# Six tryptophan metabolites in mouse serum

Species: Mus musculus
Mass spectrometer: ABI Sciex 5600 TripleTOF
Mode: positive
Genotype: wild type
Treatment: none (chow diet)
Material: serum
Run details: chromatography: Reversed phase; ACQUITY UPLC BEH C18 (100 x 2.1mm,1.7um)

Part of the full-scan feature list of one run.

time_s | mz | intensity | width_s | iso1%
145 | 221.0918 | 3.0e2 | 13 | -
145 | 236.9413 | 2.1e2 | 62 | -
145 | 302.1364 | 1.2e2 | 23 | -
145 | 202.9520 | 8.8e1 | 28 | -
148 | 164.9208 | 2.2e2 | 47 | -
148 | 195.9124 | 1.4e2 | 16 | -
148 | 176.9839 | 1.3e2 | 16 | -
150 | 371.1031 | 1.4e2 | 23 | -
150 | 204.0561 | 1.4e2 | 13 | -
150 | 136.9217 | 9.5e1 | 10 | -
153 | 84.9593 | 9.5e1 | 18 | -
153 | 56.9420 | 8.2e1 | 28 | -
153 | 114.9701 | 8.1e1 | 13 | -
153 | 71.9296 | 6.9e1 | 13 | -
153 | 245.0783 | 6.8e1 | 16 | -
156 | 97.9682 | 3.4e2 | 44 | -
156 | 326.1510 | 6.4e1 | 10 | -
156 | 98.9616 | 5.7e1 | 10 | -
156 | 124.9667 | 4.4e1 | 10 | -
158 | 310.1120 | 5.5e1 | 13 | -
161 | 204.9796 | 3.6e2 | 10 | -
161 | 117.9339 | 2.3e2 | 18 | -
161 | 249.1844 | 8.3e1 | 54 | -
163 | 308.0844 | 1.3e3 | 16 | -
163 | 613.1561 | 9.1e2 | 10 | -
163 | 194.1175 | 5.1e2 | 16 | -
163 | 149.0187 | 3.9e2 | 13 | -
163 | 400.1292 | 3.9e2 | 13 | -
163 | 204.1220 | 2.9e2 | 10 | -
163 | 127.0365 | 1.9e2 | 18 | -
166 | 191.0812 | 8.5e2 | 8 | -
166 | 484.1191 | 4.7e2 | 16 | -
166 | 313.1409 | 4.6e2 | 16 | -
166 | 113.9629 | 4.3e2 | 73 | -
166 | 313.5843 | 2.7e2 | 8 | -
166 | 336.1256 | 1.6e2 | 18 | -
166 | 62.8656 | 1.3e2 | 34 | -
166 | 339.1770 | 1.1e2 | 13 | -
168 | 328.5880 | 4.3e2 | 10 | -
168 | 203.9712 | 3.0e2 | 13 | -
168 | 239.0894 | 9.5e1 | 75 | -
168 | 116.0699 | 7.7e1 | 52 | -
171 | 139.0749 | 2.1e2 | 18 | -
174 | 122.0956 | 3.9e2 | 10 | -
174 | 82.9956 | 1.7e2 | 23 | -
179 | 212.0884 | 3.1e2 | 16 | -
179 | 335.1258 | 2.7e2 | 36 | -
184 | 107.0488 | 1.2e3 | 16 | -
184 | 121.0647 | 2.3e2 | 18 | -
184 | 142.9596 | 1.3e2 | 23 | -
184 | 284.8707 | 1.1e2 | 18 | -
184 | 139.9623 | 1.0e2 | 16 | -
184 | 98.9609 | 6.4e1 | 49 | -
184 | 84.9604 | 5.6e1 | 18 | -
187 | 140.0676 | 5.0e2 | 10 | -
187 | 96.9598 | 3.3e2 | 16 | -
187 | 221.0904 | 3.1e2 | 16 | -
187 | 177.9460 | 2.2e2 | 10 | -
187 | 143.9587 | 2.0e2 | 18 | -
187 | 133.9274 | 1.9e2 | 16 | -
187 | 358.1990 | 1.6e2 | 21 | -
187 | 81.9368 | 1.1e2 | 16 | -
189 | 130.9660 | 5.7e2 | 41 | -
189 | 307.5862 | 1.9e2 | 47 | -
189 | 371.1024 | 1.2e2 | 18 | -
192 | 310.1281 | 8.5e2 | 10 | 23
192 | 350.1220 | 2.0e2 | 10 | -
192 | 193.9199 | 1.8e2 | 21 | -
192 | 210.9239 | 1.3e2 | 16 | -
192 | 124.9648 | 8.3e1 | 28 | -
192 | 119.0857 | 6.3e1 | 36 | -
194 | 186.9581 | 1.4e2 | 10 | -
194 | 145.9295 | 6.6e1 | 10 | -
194 | 278.5724 | 4.5e1 | 13 | -
197 | 99.9687 | 4.1e1 | 10 | -
200 | 146.0807 | 2.2e2 | 18 | -
200 | 56.9641 | 5.4e1 | 16 | -
200 | 162.1106 | 5.3e1 | 34 | -
202 | 297.1449 | 6.7e2 | 18 | -
202 | 308.0902 | 6.4e2 | 10 | -
202 | 53.0133 | 5.5e2 | 10 | -
202 | 189.0437 | 4.1e2 | 10 | -
202 | 169.0179 | 3.7e2 | 10 | -
202 | 207.0164 | 3.3e2 | 8 | -
202 | 194.9870 | 2.9e2 | 8 | -
202 | 164.9197 | 2.3e2 | 28 | -
202 | 143.0371 | 2.1e2 | 10 | -
202 | 200.0349 | 1.5e2 | 13 | -
202 | 55.0070 | 1.4e2 | 34 | -
202 | 323.0003 | 8.2e1 | 21 | -
202 | 182.9612 | 7.8e1 | 39 | -
202 | 262.8875 | 6.4e1 | 23 | -
205 | 301.0718 | 1.6e2 | 16 | -
205 | 142.9387 | 1.1e2 | 52 | -
205 | 427.0906 | 8.8e1 | 23 | -
205 | 245.0783 | 7.6e1 | 18 | -
205 | 56.1557 | 6.6e1 | 10 | -
205 | 301.1402 | 6.3e1 | 34 | -
207 | 183.0645 | 1.6e2 | 28 | -
207 | 652.1728 | 1.4e2 | 21 | -
